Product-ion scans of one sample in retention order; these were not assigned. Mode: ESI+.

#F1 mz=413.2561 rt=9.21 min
large [>15%]	140.954,170.999,189.010,301.132,302.136,413.254
small [<15%]	62.943,93.945,174.984,190.010,190.091,218.933,219.991,230.915,257.025,257.066,268.131,274.134,274.879,275.008,276.931,278.094,278.900,296.273,296.308,301.870,302.884,303.136,322.865,327.229,330.276,345.219,347.017,359.232,374.158,411.262

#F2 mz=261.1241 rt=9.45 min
large [>15%]	175.056,176.061,177.066,187.053,261.122
small [<15%]	51.929,61.055,87.114,105.848,128.894,130.058,133.046,144.041,146.053,146.989,147.062,148.064,162.052,165.131,176.209,177.222,188.064,189.064,190.069,201.069,203.077,209.082,217.069,232.772,234.121,248.123,248.942,258.919,259.204

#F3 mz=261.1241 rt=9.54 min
large [>15%]	175.059,176.062,188.065,189.072,245.111,261.123
small [<15%]	64.887,98.019,116.050,133.055,146.054,146.091,147.042,147.062,157.070,162.937,164.064,174.024,177.209,193.089,207.053,213.895,217.928,232.165,233.115,244.092,246.119,247.119,248.122,250.174,259.130

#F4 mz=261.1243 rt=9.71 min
large [>15%]	134.057,147.061,175.057,176.062,188.066
small [<15%]	66.074,73.900,82.951,93.035,95.988,122.922,130.060,133.154,146.056,148.074,162.052,174.053,185.065,189.068,189.111,190.088,200.097,208.981,213.093,215.077,232.960,235.752,244.160,248.127

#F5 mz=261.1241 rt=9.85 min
large [>15%]	175.058,176.061,188.066
small [<15%]	45.981,66.029,106.060,117.049,124.893,126.971,129.894,130.996,133.138,146.053,147.067,148.069,156.075,162.055,172.075,174.045,175.010,177.031,177.145,187.046,189.079,190.080,190.151,191.088,204.096,207.045,216.097,232.105,244.795,246.122,248.127

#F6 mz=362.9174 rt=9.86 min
large [>15%]	111.143,156.931,158.960,174.997,226.946,282.871
small [<15%]	90.974,92.034,122.053,124.850,157.924,160.991,162.007,183.106,194.119,229.060,248.252,300.868,301.870,360.129

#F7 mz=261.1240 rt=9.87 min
large [>15%]	175.057,176.062,188.065,261.127
small [<15%]	46.058,97.041,112.008,119.067,130.062,138.153,146.058,147.061,147.943,148.069,149.117,159.063,162.050,184.076,187.051,189.071,190.075,194.088,202.086,213.965,216.176,233.945,244.126,245.119,246.122,246.734,247.122,248.130,248.939,255.083,259.086,259.140

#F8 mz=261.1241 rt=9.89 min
large [>15%]	147.067,175.058,176.060,188.069,261.125
small [<15%]	45.935,54.931,58.999,91.003,95.056,104.046,110.109,112.960,118.058,130.063,133.048,134.053,144.079,146.058,147.827,153.807,159.061,161.885,162.050,172.023,177.064,186.052,189.069,197.898,200.095,231.097,233.100,245.109,248.125,249.118,259.143

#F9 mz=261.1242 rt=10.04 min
large [>15%]	147.063,175.058,176.063,188.063,248.125,258.145,261.124
small [<15%]	81.950,92.906,101.137,104.048,130.058,136.157,144.165,146.055,148.062,157.068,187.065,187.100,189.067,190.078,200.106,219.228,234.106,246.119,249.124,258.117

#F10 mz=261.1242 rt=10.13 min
large [>15%]	147.060,175.058,188.070,261.123
small [<15%]	54.961,62.945,85.038,94.035,96.941,104.969,110.028,130.062,146.057,148.064,148.922,159.064,160.068,163.051,164.115,164.214,168.148,172.046,172.065,176.058,177.068,178.955,186.122,189.078,198.105,245.116,247.119,259.135

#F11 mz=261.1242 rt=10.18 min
large [>15%]	175.058,261.124
small [<15%]	61.977,90.026,96.005,97.027,130.062,133.048,140.862,146.052,147.064,148.854,159.063,162.052,176.064,177.066,188.067,189.026,189.070,200.064,200.103,204.096,210.984,213.069,217.083,218.092,234.117,245.115,246.122,247.116,249.124,259.127

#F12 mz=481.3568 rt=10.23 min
large [>15%]	209.050,226.952,252.096,286.263,441.348,477.012,481.353
small [<15%]	140.956,141.964,162.932,173.050,191.099,213.012,213.171,230.933,235.160,248.992,259.108,263.090,263.192,264.198,268.949,312.161,313.178,334.192,338.778,357.142,371.171,372.152,416.129,420.796,443.314,461.288,464.197,474.006,478.316

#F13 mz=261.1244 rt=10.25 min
large [>15%]	146.057,147.062,175.058,176.060,188.066,189.072,261.128
small [<15%]	77.066,81.923,84.003,85.106,131.064,148.056,159.136,161.870,162.050,165.003,174.048,174.227,186.046,186.084,187.051,190.080,200.106,214.174,215.115,216.062,216.910,219.092,234.103,234.130,247.116,248.124,249.124,254.293,257.057

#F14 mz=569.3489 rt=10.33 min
large [>15%]	158.959,226.946,288.188
small [<15%]	90.973,117.102,124.973,129.967,158.918,163.026,173.076,227.946,233.975,236.110,260.159,270.180,276.180,286.179,294.925,298.915,329.146,388.858,404.810,405.286,410.307,419.353,419.980,421.212,431.277,437.192,509.427,545.854,553.451,566.270,567.293

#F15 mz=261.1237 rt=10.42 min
large [>15%]	175.058,176.061,261.124
small [<15%]	56.956,78.976,101.921,104.048,115.054,116.048,122.090,130.066,134.064,142.154,146.057,154.953,161.044,162.047,165.215,172.073,173.073,174.051,185.100,187.051,187.070,187.871,188.069,189.075,204.087,212.840,230.112,231.094,243.089,245.106,247.113,256.241,259.121

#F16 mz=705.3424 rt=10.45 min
large [>15%]	569.371,570.373
small [<15%]	226.945,362.919,571.371

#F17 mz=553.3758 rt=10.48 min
large [>15%]	313.173,314.175,553.374
small [<15%]	263.192,315.166

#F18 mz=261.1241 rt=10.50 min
large [>15%]	147.062,175.058,188.061,189.072,249.177,261.122
small [<15%]	46.072,50.077,54.915,120.076,125.839,130.059,134.999,137.947,145.186,146.057,146.079,172.065,174.051,175.937,176.061,177.068,187.048,199.063,200.100,203.142,217.755,225.056,234.109,242.089,246.111,247.122,247.144,248.130

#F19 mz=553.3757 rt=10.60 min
large [>15%]	313.171,314.176,553.375
small [<15%]	158.957,263.191,264.195,315.176,551.346

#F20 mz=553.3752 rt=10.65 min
large [>15%]	313.173,314.175,553.372
small [<15%]	153.846,158.960,226.941,263.192,270.168,315.168,493.884,550.651,551.350

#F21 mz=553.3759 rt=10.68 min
large [>15%]	263.190,313.170,314.173,553.372
small [<15%]	141.971,154.024,158.963,226.947,263.090,265.953,268.157,271.149,298.194,312.169,314.212,315.173,316.166,398.865,432.187,469.785,486.898,496.792,551.301,551.342,551.618,551.875

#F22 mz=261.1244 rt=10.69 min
large [>15%]	146.059,147.064,175.059,176.064,188.065,189.070,246.118,261.125
small [<15%]	75.018,79.057,91.050,112.848,116.157,122.852,138.085,158.064,161.040,163.156,174.048,187.051,211.103,214.064,217.060,217.127,219.263,236.997,244.111,245.025,245.089,245.111,247.125,248.127,249.152,255.875,259.102,259.195

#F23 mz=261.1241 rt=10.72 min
large [>15%]	130.060,132.043,132.075,141.834,146.052,175.057,188.062,189.067,202.157,248.139
small [<15%]	73.024,115.052,147.059,176.065,177.060,186.051,190.079,191.179,194.868,200.103,245.112,247.127,259.137

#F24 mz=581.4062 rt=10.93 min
large [>15%]	313.172,314.174,341.202,581.405
small [<15%]	174.934,242.919,263.192,264.197,288.184,291.220,292.223,308.903,315.172,330.877,342.205,343.199,416.874

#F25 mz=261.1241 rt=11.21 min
large [>15%]	146.054,147.061,175.058,176.059,188.065,189.074,261.123
small [<15%]	57.966,107.065,128.892,150.044,158.056,161.054,161.074,162.050,162.113,169.145,177.058,187.051,190.075,200.841,201.075,207.099,218.107,220.102,233.101,234.106,245.109,248.123

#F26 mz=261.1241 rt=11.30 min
large [>15%]	175.057,188.064,189.069,248.133,261.126
small [<15%]	87.047,93.920,130.062,131.922,146.055,147.059,148.069,159.171,161.102,162.047,175.089,176.060,183.076,187.065,190.081,202.078,205.168,207.099,216.132,219.084,221.833,229.160,232.102,244.142,245.122,246.119,247.119,251.011

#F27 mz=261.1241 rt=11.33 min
large [>15%]	76.026,105.033,130.060,134.964,147.061,174.051,174.087,175.058,176.061,188.065,246.115,249.137,258.136,261.122
small [<15%]	66.037,101.995,122.024,134.051,146.053,146.833,162.925,186.049,187.805,190.077,200.098,222.118,230.091,232.093,245.106,246.991,247.119,248.128,252.068,259.147

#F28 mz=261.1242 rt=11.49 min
large [>15%]	147.063,175.057,188.064,189.072,208.794,261.125
small [<15%]	128.026,132.077,133.046,139.146,146.057,152.168,154.877,157.045,158.129,159.058,159.083,162.047,162.973,171.981,175.120,176.066,184.849,187.206,203.087,215.212,220.097,222.761,235.008,245.109,246.107,247.109,248.120

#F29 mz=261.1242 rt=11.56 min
large [>15%]	147.064,175.058,176.062,188.064,261.127
small [<15%]	60.971,70.917,118.909,126.984,133.051,146.058,148.066,160.867,167.015,189.071,190.080,200.100,201.134,202.074,208.102,214.160,232.093,232.114,235.114,242.163,243.099,244.114,245.109,248.130,249.121

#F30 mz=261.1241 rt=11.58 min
large [>15%]	48.073,94.060,146.054,147.059,175.057,176.059,177.074,187.047,189.078,192.076,192.239,248.122,261.125
small [<15%]	52.948,106.061,130.064,150.158,162.052,188.069,189.929,223.174,233.097,244.104,245.097,246.117,247.120,249.121,250.740

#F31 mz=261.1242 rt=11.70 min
large [>15%]	175.058,188.063,245.111,261.124
small [<15%]	61.959,81.009,87.972,107.846,124.131,146.053,147.063,161.041,162.051,163.179,167.128,170.054,172.073,174.046,175.026,176.059,179.072,185.978,187.084,190.077,202.069,202.089,207.139,218.057,234.118,240.044,244.095,248.137

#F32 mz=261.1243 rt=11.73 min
large [>15%]	60.055,120.952,133.048,147.061,158.059,160.071,175.059,176.063,188.063,189.074,223.930,228.266,234.124,245.125,246.122,246.169,247.112,248.125,259.124
small [<15%]	130.058,146.053,159.033,164.107,187.059,191.085,207.959,220.071,220.990,221.869,222.109,223.094,236.140,258.113

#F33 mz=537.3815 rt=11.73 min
large [>15%]	537.381
small [<15%]	85.102,129.983,132.984,158.961,162.935,197.967,200.943,226.945,230.927,250.104,252.906,256.050,265.957,267.087,280.124,299.903,316.000,331.985,344.960,371.006,371.872,377.157,393.777,399.878,435.289,491.698,493.482,516.328,520.023,523.598,531.126,534.252,535.249,535.306

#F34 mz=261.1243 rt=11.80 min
large [>15%]	167.115,175.057,176.065,248.119,259.150,261.124
small [<15%]	146.055,147.065,148.026,157.045,162.047,163.939,172.966,174.051,174.145,176.096,188.063,189.031,189.073,197.945,200.103,202.078,219.075,234.106,241.031,245.107,247.128

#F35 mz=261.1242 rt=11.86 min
large [>15%]	56.967,73.079,100.981,146.058,147.070,148.060,155.055,159.036,175.057,176.056,177.097,177.132,188.065,189.064,192.946,220.907,221.747,233.100,245.110,247.127,248.121,261.125
small [<15%]	202.078

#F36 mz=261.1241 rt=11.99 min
large [>15%]	120.059,143.166,175.058,175.085,176.063,177.060,188.067,190.075,245.111,247.131,248.128,261.122
small [<15%]	67.901,106.065,121.085,130.058,132.073,138.966,140.926,147.064,158.918,164.097,165.054,189.072,211.270,233.106,241.035,243.105,246.108,248.813,249.118,259.108,259.153

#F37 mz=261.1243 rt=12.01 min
large [>15%]	60.979,104.046,115.018,147.062,172.062,174.934,175.058,176.059,177.068,188.066,190.160,224.099,232.099,244.101,245.113,261.124
small [<15%]	115.870,134.053,157.974,158.069,158.094,170.051,174.051,176.093,189.067,220.103,227.159,230.106,233.103,234.112,242.965,247.123,248.127,259.211

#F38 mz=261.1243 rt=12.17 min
large [>15%]	175.058,176.062,188.065
small [<15%]	53.893,88.013,90.863,98.951,103.050,108.991,130.067,139.073,146.055,147.063,149.000,149.131,172.078,189.068,202.083,206.087,217.086,232.105,244.132,245.114,246.110,247.281,248.120,249.124,254.715,259.127,261.124

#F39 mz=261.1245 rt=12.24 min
large [>15%]	147.064,175.058,176.060,188.064,189.068,248.120,261.122
small [<15%]	61.070,130.062,132.077,146.060,159.063,162.052,174.122,175.940,188.933,200.092,202.145,211.782,217.086,218.995,221.096,222.121,224.099,233.157,245.108,246.107,247.041,247.120,253.263

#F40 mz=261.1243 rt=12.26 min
large [>15%]	49.986,60.007,68.909,93.991,94.969,122.099,123.154,130.062,147.062,163.825,168.132,173.073,175.059,181.924,187.898,187.969,188.070,189.069,200.098,233.100,235.118,237.015,245.112,246.111,247.120,248.124,249.130,261.126
small [<15%]	176.056,246.172

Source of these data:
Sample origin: Pseudomonas aeruginosa
MS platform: maXis
Method: maXis
Extract: crude extract
Strain: clinical isolate
Study: Pseudomonas aeruginosa clinic isolates crude extraction Dataset
